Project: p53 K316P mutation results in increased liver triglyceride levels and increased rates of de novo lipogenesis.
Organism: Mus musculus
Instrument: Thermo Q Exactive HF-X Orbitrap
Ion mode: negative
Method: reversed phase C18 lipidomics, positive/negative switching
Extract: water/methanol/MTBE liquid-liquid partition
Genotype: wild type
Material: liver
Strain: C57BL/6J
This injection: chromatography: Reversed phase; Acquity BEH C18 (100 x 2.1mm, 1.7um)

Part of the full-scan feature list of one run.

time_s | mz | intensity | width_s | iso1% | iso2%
205 | 451.001 | 1.4e5 | 22 | - | -
205 | 452.998 | 1.3e5 | 14 | - | -
205 | 387.026 | 1.2e5 | 12 | - | -
207 | 947.613 | 5.0e5 | 10 | 65 | -
207 | 676.306 | 2.2e5 | 21 | - | -
207 | 435.023 | 1.3e5 | 27 | - | -
208 | 862.591 | 3.1e5 | 20 | - | -
208 | 653.512 | 2.0e5 | 22 | - | -
208 | 368.998 | 1.1e5 | 47 | - | -
210 | 671.269 | 9.6e5 | 8 | 39 | 34
210 | 350.989 | 1.2e5 | 30 | - | -
210 | 331.022 | 1.1e5 | 27 | - | -
210 | 236.996 | 1.0e5 | 9 | - | -
210 | 475.001 | 9.7e4 | 72 | - | -
211 | 698.288 | 3.6e5 | 11 | - | -
211 | 380.997 | 1.3e5 | 18 | - | -
214 | 288.293 | 2.9e5 | 23 | - | -
214 | 281.002 | 7.9e4 | 12 | - | -
215 | 567.351 | 9.5e5 | 25 | 25 | -
215 | 512.363 | 1.8e5 | 9 | - | -
215 | 401.004 | 1.0e5 | 43 | - | -
215 | 343.000 | 9.5e4 | 7 | - | -
215 | 445.011 | 8.9e4 | 23 | - | -
215 | 344.997 | 8.6e4 | 9 | - | -
215 | 413.004 | 8.4e4 | 25 | - | -
216 | 552.204 | 2.4e5 | 15 | - | -
216 | 374.988 | 8.2e4 | 27 | - | -
216 | 670.505 | 8.1e4 | 21 | - | -
216 | 356.998 | 7.8e4 | 8 | - | -
218 | 520.267 | 2.7e5 | 11 | - | -
218 | 297.244 | 1.2e5 | 16 | - | -
218 | 864.524 | 1.2e5 | 20 | - | -
218 | 216.989 | 1.1e5 | 24 | - | -
218 | 324.991 | 1.0e5 | 63 | - | -
218 | 394.995 | 7.9e4 | 8 | - | -
218 | 395.013 | 7.3e4 | 11 | - | -
218 | 389.005 | 6.8e4 | 39 | - | -
218 | 240.990 | 6.0e4 | 12 | - | -
219 | 304.984 | 1.6e5 | 72 | - | -
219 | 322.994 | 9.1e4 | 9 | - | -
219 | 382.995 | 9.1e4 | 16 | - | -
219 | 387.026 | 7.8e4 | 10 | - | -
220 | 553.326 | 2.1e5 | 20 | - | -
220 | 361.010 | 9.5e4 | 19 | - | -
220 | 280.985 | 8.8e4 | 19 | - | -
220 | 480.992 | 6.7e4 | 8 | - | -
222 | 1216.830 | 1.2e5 | 27 | - | -
222 | 354.981 | 1.0e5 | 17 | - | -
222 | 348.991 | 9.5e4 | 12 | - | -
222 | 686.498 | 8.5e4 | 7 | - | -
223 | 302.221 | 1.3e5 | 12 | - | -
223 | 587.014 | 1.1e5 | 12 | - | -
223 | 247.000 | 1.1e5 | 30 | - | -
223 | 316.984 | 1.0e5 | 60 | - | -
223 | 367.020 | 8.5e4 | 29 | - | -
223 | 375.007 | 8.2e4 | 17 | - | -
224 | 484.332 | 3.7e5 | 15 | - | -
224 | 585.264 | 2.0e5 | 16 | - | -
224 | 578.220 | 1.3e5 | 13 | - | -
224 | 315.007 | 8.4e4 | 21 | - | -
224 | 415.001 | 8.4e4 | 55 | - | -
226 | 685.502 | 1.1e5 | 7 | - | -
226 | 487.020 | 1.0e5 | 31 | - | -
226 | 310.178 | 1.0e5 | 34 | - | -
226 | 360.991 | 9.5e4 | 12 | - | -
226 | 499.002 | 8.1e4 | 12 | - | -
226 | 459.026 | 7.7e4 | 11 | - | -
226 | 427.001 | 6.3e4 | 15 | - | -
227 | 218.761 | 2.1e5 | 10 | - | -
227 | 546.282 | 2.0e5 | 15 | - | -
227 | 437.023 | 1.1e5 | 50 | - | -
228 | 592.363 | 1.5e5 | 23 | - | -
228 | 532.342 | 1.3e5 | 17 | - | -
228 | 525.017 | 1.1e5 | 16 | - | -
228 | 415.019 | 7.1e4 | 8 | - | -
230 | 439.002 | 1.0e5 | 24 | - | -
230 | 232.984 | 7.5e4 | 17 | - | -
230 | 403.001 | 7.3e4 | 17 | - | -
230 | 339.007 | 6.9e4 | 16 | - | -
230 | 451.019 | 6.6e4 | 12 | - | -
230 | 355.001 | 6.5e4 | 8 | - | -
231 | 1201.839 | 1.8e5 | 13 | - | -
231 | 1265.981 | 1.2e5 | 17 | - | -
231 | 606.487 | 1.1e5 | 19 | - | -
231 | 421.227 | 1.0e5 | 38 | - | -
231 | 1075.073 | 9.8e4 | 44 | - | -
231 | 281.003 | 9.7e4 | 22 | - | -
231 | 514.112 | 9.2e4 | 8 | - | -
231 | 337.010 | 9.1e4 | 9 | - | -
231 | 561.251 | 8.9e4 | 11 | - | -
231 | 416.998 | 8.6e4 | 26 | - | -
231 | 500.998 | 7.7e4 | 12 | - | -
231 | 218.988 | 7.5e4 | 8 | - | -
232 | 480.132 | 2.0e5 | 17 | - | -
232 | 488.164 | 1.8e5 | 11 | - | -
232 | 348.991 | 1.1e5 | 44 | - | -
232 | 479.138 | 9.5e4 | 9 | - | -
232 | 420.992 | 7.7e4 | 22 | - | -
232 | 345.016 | 7.2e4 | 15 | - | -
234 | 595.285 | 2.2e5 | 12 | - | -
